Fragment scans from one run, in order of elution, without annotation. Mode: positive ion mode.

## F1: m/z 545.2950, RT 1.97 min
115.0886  29
159.0749  11
173.1279  9
183.1492  10
187.0698  11
198.1221  19
211.1423  12
213.0819  14
215.1409  14
226.1185  50
227.1048  14
233.1253  9
244.1315  100
254.1611  10
258.1102  15
276.1181  15
356.1459  13
373.1674  10

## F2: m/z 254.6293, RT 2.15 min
96.0438  13
96.0564  11
110.0706  100
111.0755  18
124.0073  9
141.1013  8
150.0648  9
151.0712  9
181.1137  13
186.0950  15
191.1258  9
195.1136  7
201.9795  11
210.1104  10
227.1104  16
228.1144  7
234.1230  15
239.0985  7

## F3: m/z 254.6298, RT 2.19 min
98.0596  8
110.0717  100
111.0764  10
132.0817  7
133.0971  7
141.0633  8
143.1185  8
158.0203  7
164.0837  7
166.0646  10
178.1336  13
181.1101  7
182.0088  6
209.1053  28
210.9993  6
212.1050  11
227.1145  18
239.0616  7

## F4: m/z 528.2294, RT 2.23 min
102.0537  9
147.1104  6
172.0932  6
173.0939  9
183.1097  19
185.1652  7
199.0683  10
201.1239  37
203.1023  100
204.0969  10
244.1683  17
266.1505  20
267.1575  11
280.1236  9
298.1420  12
312.1539  55
341.2197  24
429.2321  10

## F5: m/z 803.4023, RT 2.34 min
215.1440  13
217.1169  9
314.1688  60
315.1745  11
316.1801  7
419.7288  6
420.2222  6
455.2194  5
468.2516  6
477.2014  5
524.3134  5
576.3041  100
576.7543  5
576.8071  73
577.3036  17
577.8113  9
595.2781  4
788.3787  4

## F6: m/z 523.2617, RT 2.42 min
129.0997  5
132.0794  9
132.1006  6
201.1249  8
217.1190  100
218.1217  8
226.0800  7
226.1157  6
243.1084  20
244.1293  6
283.1320  5
309.1548  5
355.1680  6
358.1318  4
393.1413  4
463.2308  4
469.2122  5

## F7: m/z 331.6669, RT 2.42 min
102.0564  9
109.0779  6
110.0708  8
129.1051  13
130.0513  9
147.0777  6
173.1272  11
176.0923  7
221.1038  25
223.0905  11
231.0893  7
244.1661  6
249.0981  95
250.1006  10
251.1338  5
306.1202  100
307.1189  18
313.0915  5

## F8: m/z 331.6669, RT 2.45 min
115.0865  5
130.0484  8
147.0796  6
166.0577  9
173.1286  8
195.0793  6
221.1022  24
222.1059  6
223.0827  16
227.0648  5
227.0987  6
244.1640  6
249.0971  84
250.0960  6
278.1257  18
298.1311  6
306.1185  100
307.1251  17

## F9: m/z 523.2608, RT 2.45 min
130.0517  17
185.1001  14
201.1199  18
211.1428  13
217.1169  100
229.1218  18
243.1074  13
249.1746  12
276.1325  13
292.1280  14
334.0973  12
347.1830  20
358.1285  19
363.1723  13
370.1403  12
409.1341  13
413.7364  19
521.2953  16

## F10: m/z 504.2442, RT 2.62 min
110.0698  15
118.0862  12
129.1026  23
136.0807  18
147.0761  28
183.1096  20
184.1180  16
188.0752  20
197.1253  14
217.0837  14
227.1043  17
233.0970  41
233.1300  19
235.1164  12
244.1313  100
245.1282  18
260.0967  11
296.1572  15

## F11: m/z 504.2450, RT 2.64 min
136.0765  16
147.0783  32
166.0860  11
169.1365  13
173.1293  33
181.0986  20
197.1290  16
198.1303  12
201.1205  36
203.1061  16
215.1513  11
217.1216  21
233.1305  23
244.1297  100
245.1319  12
261.1218  18
314.1652  13
316.1315  17

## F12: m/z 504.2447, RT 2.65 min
120.0812  16
129.1015  21
130.0901  18
136.0788  21
147.0765  32
149.0779  15
171.0802  23
173.1280  89
177.0567  14
181.0989  24
203.0998  22
215.1380  44
226.1172  25
227.1156  21
233.0906  16
244.1275  100
245.1321  21
286.1432  14

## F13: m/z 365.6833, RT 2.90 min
101.0227  17
110.0786  22
129.1034  19
158.1019  17
167.0800  75
198.0573  17
216.1062  35
217.1339  28
229.1640  17
244.1372  18
244.1647  100
248.1711  16
251.1652  23
257.1440  23
294.1670  19
315.1369  16
326.7010  16
363.1546  23

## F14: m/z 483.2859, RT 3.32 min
101.0715  4
120.0816  7
126.0541  6
169.1353  4
183.1494  23
195.1126  10
211.1451  30
215.1384  100
216.1398  11
229.1510  6
244.1654  5
280.2015  4
308.1943  15
312.1910  9
316.1842  9
391.2349  8
409.2444  11
421.2803  5

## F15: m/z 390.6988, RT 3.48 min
116.0718  73
143.1184  42
199.1098  43
199.1790  46
215.1361  43
217.1295  29
227.1023  33
243.1331  60
244.1442  21
245.1252  25
266.1459  26
267.0935  50
326.1404  26
339.1778  22
340.1404  43
344.1790  100
366.1654  34
382.1729  57

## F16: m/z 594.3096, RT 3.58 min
136.0740  19
155.0800  23
183.1472  39
212.1031  45
215.1399  19
217.1328  28
220.0926  17
229.1543  29
230.1099  20
235.1441  47
245.1266  25
252.1370  21
300.1200  27
317.1467  100
318.1416  41
337.2224  56
338.2251  18
365.2172  79

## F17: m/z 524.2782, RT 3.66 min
171.1491  67
183.1463  14
199.1405  27
211.1418  15
217.1303  16
227.1047  9
244.1283  13
245.1148  60
246.1158  15
325.1868  9
342.1809  13
376.6822  33
377.1843  16
425.2083  100
425.7084  39
426.2095  14
455.2645  14
508.2395  16

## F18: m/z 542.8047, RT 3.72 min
136.0754  12
197.1277  20
212.1020  31
213.0998  11
226.1175  10
229.1566  11
230.1143  24
235.1471  11
244.1261  11
252.1362  12
263.1381  93
264.1419  24
296.1950  23
331.1612  11
360.1899  100
361.1948  24
365.2169  11
397.2525  14

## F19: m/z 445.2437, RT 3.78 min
136.0747  100
137.0781  10
155.0813  35
217.1320  51
218.1353  8
229.1525  89
230.1563  14
235.1430  38
245.1264  41
246.1291  10
263.1356  14
286.1761  33
287.1741  7
302.1508  7
383.2266  39
384.2303  9
399.2018  30
400.2044  8

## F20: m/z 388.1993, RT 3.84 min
120.0792  20
171.1496  100
172.1505  18
177.1023  27
320.1483  27
346.6756  18
347.1769  27
352.6573  35
353.1483  16
360.1682  29
361.6587  33
362.1623  21
362.6634  17
367.1458  21
368.6672  68
369.6707  26
370.6616  16
375.6596  21

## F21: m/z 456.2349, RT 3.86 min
136.0766  100
137.0824  17
183.1604  8
211.1405  7
212.1031  9
215.0807  6
217.1328  10
229.1528  20
235.1439  50
236.0977  8
236.1552  12
245.1329  7
286.1733  15
290.1643  7
303.8125  6
356.2426  6
406.2163  7
435.2303  15

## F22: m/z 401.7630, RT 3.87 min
110.0703  21
166.0589  18
178.1340  11
183.1501  38
211.1416  37
212.1491  12
223.1566  40
229.1546  63
234.1267  21
251.1507  100
252.1536  21
261.1362  19
279.1411  11
346.2186  9
364.2368  54
365.2354  12
376.1946  23
377.2025  9

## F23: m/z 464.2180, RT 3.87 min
98.0571  11
136.0752  17
152.0498  12
155.0844  14
166.0848  15
171.1502  16
183.1488  25
243.1346  15
245.1266  12
279.1606  12
359.1660  13
387.2063  13
407.6742  100
408.1817  54
408.6683  18
414.6901  22
442.2151  12
464.2152  74

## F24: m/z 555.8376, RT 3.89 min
116.0704  19
155.1163  19
183.1146  14
183.1464  11
200.1402  100
201.1304  12
211.1454  12
215.1369  29
228.1345  18
229.1551  48
251.1513  12
263.1404  11
308.2008  16
326.2011  12
384.7432  11
442.2704  18
445.2512  34
530.3464  20

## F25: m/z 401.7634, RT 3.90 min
110.0704  21
166.0607  34
183.1466  15
221.0989  10
223.1469  12
229.1551  56
234.1213  39
245.0898  11
249.0970  13
251.1495  100
252.1561  18
261.1389  14
279.1442  24
362.1796  30
364.2366  54
365.2346  11
376.1982  44
377.1996  16

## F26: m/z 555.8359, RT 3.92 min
116.0686  15
183.1129  17
183.1494  17
200.1396  100
211.1447  19
215.1382  34
229.1545  20
230.1602  19
244.1304  24
263.1331  15
326.2049  27
328.1939  16
360.1928  20
365.2150  14
370.7427  19
442.2721  15
445.2582  27
530.3392  16

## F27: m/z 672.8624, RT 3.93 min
171.1093  13
197.1291  24
199.1104  17
215.1427  15
227.1049  15
245.1128  100
263.1375  17
296.1922  20
298.1730  39
342.1861  12
360.1919  24
369.2473  16
397.2430  23
473.2743  53
474.2766  17
496.3043  23
583.3188  16
672.8634  33

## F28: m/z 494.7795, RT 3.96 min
110.0752  42
136.0747  56
155.0836  75
169.1345  28
211.1484  31
217.1385  40
227.1011  31
229.1565  95
235.1430  50
245.1242  28
254.1468  29
263.1429  32
328.2240  26
337.2271  100
338.2270  36
399.2049  50
437.2159  25
482.2946  28

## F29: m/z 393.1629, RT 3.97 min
120.0806  10
136.0797  8
172.0264  6
207.0765  8
216.1048  6
233.1299  7
257.1088  9
266.1168  18
271.1156  8
275.1240  11
283.1217  7
287.0739  10
317.0948  9
322.1348  18
338.1470  21
384.1580  7
386.1740  11
393.1606  100

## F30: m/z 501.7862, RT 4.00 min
120.0808  10
127.0874  10
136.0772  15
155.0798  22
183.1508  8
185.1633  32
213.1598  24
217.1332  25
229.1548  100
230.1563  9
233.1277  9
245.1288  21
251.1465  8
261.1208  11
268.1671  9
286.1754  22
383.2295  37
399.2089  14

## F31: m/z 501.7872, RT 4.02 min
116.0726  8
136.0744  20
155.0832  13
183.1521  11
185.1625  27
213.1571  12
214.1601  9
217.1340  17
229.1552  100
245.1280  21
246.1283  10
251.1521  8
261.1261  8
302.1483  11
383.2260  25
392.2322  7
461.2755  11
500.2548  8

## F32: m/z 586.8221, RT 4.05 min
116.0700  13
120.0841  31
171.1499  19
199.1090  20
209.0884  18
229.1557  24
245.1118  100
247.1489  30
342.1689  15
392.1827  17
427.2676  18
455.2547  22
456.2566  14
472.2942  12
558.0192  22
567.2891  13
583.3246  56
584.3239  33

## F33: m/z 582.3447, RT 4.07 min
127.0859  7
147.0749  20
155.0811  6
183.1481  11
211.1426  11
217.1333  5
227.1010  7
229.1547  8
244.1286  100
245.1304  13
302.1610  5
310.2106  9
484.2888  5
498.2656  4
512.2811  6
553.3356  6

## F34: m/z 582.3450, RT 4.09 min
147.0744  16
155.0801  13
183.1125  5
183.1471  8
211.1418  10
227.1034  9
229.1486  7
244.1281  100
245.1284  9
284.1389  5
308.2046  6
310.2149  8
395.3013  4
399.2043  7
423.3043  5
440.2473  5
498.2693  7
512.2811  5

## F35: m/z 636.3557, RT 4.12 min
120.0794  87
166.0868  66
169.0981  21
199.1452  50
227.1062  100
233.1281  30
245.1170  25
265.1502  21
326.1726  50
327.1718  21
342.1843  29
455.2724  46
456.2801  24
472.2898  23
539.3184  22
583.3204  87
584.3275  75
588.7980  31

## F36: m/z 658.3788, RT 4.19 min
120.0817  7
167.1174  7
171.1539  8
199.1043  6
211.1425  6
245.1130  100
246.1141  9
314.1846  6
342.1757  21
399.1960  7
409.2426  10
427.2711  8
455.2605  9
472.2859  8
523.8090  8
583.3247  20
584.3168  11
638.3399  9

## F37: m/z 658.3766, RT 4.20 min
148.0635  11
183.1484  18
199.1472  12
211.1474  12
227.1045  11
230.1140  9
245.1132  100
246.1166  17
308.1952  10
342.1805  17
355.1576  8
367.2076  9
389.2137  8
455.2626  30
472.2833  15
523.8202  11
583.3193  33
584.3290  14

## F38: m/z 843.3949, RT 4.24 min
130.0455  8
200.1401  8
211.1402  14
226.1208  7
230.1671  10
244.1329  12
245.1142  33
271.1324  8
344.1854  9
410.2321  7
444.2492  8
453.2540  9
491.5085  8
610.3654  10
611.3599  8
795.8782  8
822.4172  9
843.4050  100

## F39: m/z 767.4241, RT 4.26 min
169.1336  26
227.1035  41
230.1182  18
245.1334  16
296.2001  15
344.1828  83
345.1837  17
381.2142  47
409.2073  100
410.2069  22
455.2614  31
480.2768  29
508.2727  82
509.2796  37
583.3232  80
584.3267  37
607.3436  46
608.3532  15

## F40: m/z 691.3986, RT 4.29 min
136.0784  26
195.1150  28
199.1079  57
211.1501  34
227.1023  92
229.1200  29
245.1176  33
342.1751  30
344.1817  94
425.2492  37
428.2752  28
455.2645  64
524.3136  30
537.3025  28
583.3272  100
584.3315  56
650.3810  33
670.2986  30

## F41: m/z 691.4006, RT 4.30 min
183.1112  25
199.1071  28
213.1556  24
227.1047  69
229.1123  53
229.1507  27
230.1381  26
245.1272  28
247.1317  40
342.1822  100
344.1820  95
362.2161  24
415.7337  25
455.2723  41
472.2420  27
583.3243  100
584.3226  51
689.4035  23

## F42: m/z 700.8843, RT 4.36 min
147.0771  15
155.0802  29
183.1492  30
211.1413  26
229.1528  100
269.1473  16
286.1761  32
310.2099  31
360.1994  13
383.2301  81
384.2321  15
399.2058  15
611.3701  38
612.3533  27
622.0377  13
644.0037  44
644.9914  14
679.8441  13

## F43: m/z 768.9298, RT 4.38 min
217.1339  9
227.1071  9
229.1529  8
245.1133  100
246.1138  12
261.1229  7
344.1779  14
404.2373  7
428.2796  8
455.2632  9
484.2875  8
555.3395  7
583.3264  21
584.3351  6
611.3517  10
673.2648  7
710.4268  10
711.4386  10

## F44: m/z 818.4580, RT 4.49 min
120.0859  8
199.1096  8
211.1475  9
227.1038  18
244.1266  9
310.2133  10
344.1828  100
345.1901  16
455.2689  9
472.2514  8
555.3368  14
583.3174  13
584.3259  12
611.3659  9
612.3571  10
682.3953  10
710.4233  49
711.4146  15

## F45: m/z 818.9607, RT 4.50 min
199.1107  15
227.1054  25
247.1287  7
342.1831  8
344.1826  100
345.1864  24
401.2179  8
454.2140  8
455.2300  7
472.2401  7
503.1617  7
515.3355  7
583.3282  29
585.3141  7
611.3539  10
692.4293  9
710.4243  37
711.4335  11

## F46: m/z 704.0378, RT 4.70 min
97.9881  11
116.0765  12
145.0988  17
201.1741  13
202.1229  13
211.1433  39
228.1703  13
236.1774  14
332.9776  13
350.8532  14
391.8880  16
416.0734  12
517.0214  11
644.0184  100
644.0754  14
646.0467  13
658.4858  20
685.9323  12

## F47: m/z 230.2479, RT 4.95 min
97.9947  10
125.0681  9
140.9238  6
158.9245  9
186.8711  10
200.0396  7
202.0217  8
210.0642  10
212.2383  15
213.2407  6
221.1658  6
230.2504  100

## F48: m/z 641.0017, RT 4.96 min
131.9757  18
214.8831  16
214.9589  20
231.9888  15
398.8704  14
410.1982  22
411.8884  15
425.1623  17
445.0986  14
446.0359  19
460.9522  17
474.1618  20
487.0856  18
509.9742  14
514.8151  18
602.0184  100
603.0295  17
640.9990  32

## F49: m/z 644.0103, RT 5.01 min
163.0031  12
245.0141  15
259.1158  15
326.8062  16
334.9295  17
361.7461  11
391.0289  12
408.9035  16
409.1681  15
434.7278  11
455.9803  15
459.3432  12
518.2446  11
559.1978  11
562.9841  11
600.7634  11
602.0061  13
644.0092  100

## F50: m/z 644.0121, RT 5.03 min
115.0875  17
199.0121  14
244.1078  15
246.0909  16
267.1525  15
276.8871  14
337.1414  15
351.1892  16
380.0761  14
476.9944  12
539.9944  16
544.9516  14
602.0192  30
603.0402  12
619.9766  19
620.9693  13
640.9658  16
644.0121  100

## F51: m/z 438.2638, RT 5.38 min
109.1051  34
120.0918  37
123.1272  37
139.0776  36
149.1289  29
154.0696  34
201.0081  28
203.0752  26
223.1981  26
232.8977  28
253.0969  42
260.0651  24
266.2380  95
266.8354  27
297.2384  100
298.2460  31
332.8102  39
399.2055  28

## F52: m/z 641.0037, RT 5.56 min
229.1499  25
265.0740  22
301.1586  22
313.2348  22
339.1295  27
365.0226  26
427.1428  19
455.9612  27
495.2050  32
517.9044  21
528.1803  19
579.2620  20
601.6382  24
602.0200  100
603.0149  19
619.7692  34
621.9814  20
641.0110  34

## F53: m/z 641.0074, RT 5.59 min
240.9065  50
297.9825  52
360.9110  40
385.0932  65
398.8856  57
417.8005  59
462.4710  52
469.7560  41
495.2529  54
545.0991  38
551.0966  45
564.1495  49
580.3723  37
602.0372  100
603.0146  46
637.3671  46
639.0969  37
639.3198  38

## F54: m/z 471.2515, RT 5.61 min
120.9661  5
195.0040  14
210.9711  5
290.9300  4
311.2570  32
364.9675  6
413.2086  22
429.1725  17
430.1766  9
431.2182  100
447.1844  56
448.1900  14
449.1902  5

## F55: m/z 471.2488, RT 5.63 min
120.9672  6
137.1229  5
164.0069  8
210.9651  7
237.2193  7
290.9193  6
308.9427  12
311.2542  27
311.3212  5
413.2079  20
429.1665  23
430.1931  5
431.2144  100
432.2382  7
447.1824  44
448.1862  26
465.1793  7
469.2055  6

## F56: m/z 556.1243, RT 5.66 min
124.9344  21
154.9399  33
179.9630  21
192.9677  42
267.0124  21
293.1926  21
349.2106  22
350.0436  22
371.9837  21
383.2131  23
388.7608  21
429.1713  100
430.1662  41
433.0145  21
435.1831  36
447.1785  68
535.7272  22
540.0172  24

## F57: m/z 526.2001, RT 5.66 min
154.9417  14
198.9862  14
215.9955  14
216.1272  13
250.9072  18
311.1897  15
331.1956  15
342.0915  13
363.2114  16
371.9722  13
429.1570  13
429.1826  31
430.1827  14
447.1769  100
448.2070  38
458.9183  16
465.1966  28
501.1821  14

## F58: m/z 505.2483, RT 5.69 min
120.9746  15
145.0307  12
155.0070  11
166.0635  11
176.9932  34
195.0009  43
259.0515  13
280.8187  13
311.2553  100
312.2569  37
312.3652  11
313.2740  10
351.2399  29
410.1637  14
413.2064  23
437.1799  12
487.2437  11
505.2466  88

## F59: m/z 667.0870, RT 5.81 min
540.0155  13
622.0342  100
623.0419  11

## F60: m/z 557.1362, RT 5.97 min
136.9311  24
172.9473  31
179.9742  60
192.9597  23
224.0584  26
269.9861  31
431.1744  86
432.1236  24
432.1958  60
437.2259  23
449.1569  24
449.2000  100
450.2324  33
467.2255  33
492.2246  62
492.2672  23
499.2567  31
540.0043  26

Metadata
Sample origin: Vibrio mediterranei
MS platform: maXis
Study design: Oculina patagonica corals and the pathogens Vibrio mediterranei and Vibrio coralliilyticus were studied alone and together, in petri-dish cultures and in coral experiments at 20 and 28 °C. Corals were uninfected, infected, or exposed to vibrios enclosed in dialysis membranes. The aim was to see how Vibrio competition changes coral metabolomes.
Treatment: monoculture
Material: bacterial culture
Method: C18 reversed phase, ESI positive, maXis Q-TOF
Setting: 28 °C
Data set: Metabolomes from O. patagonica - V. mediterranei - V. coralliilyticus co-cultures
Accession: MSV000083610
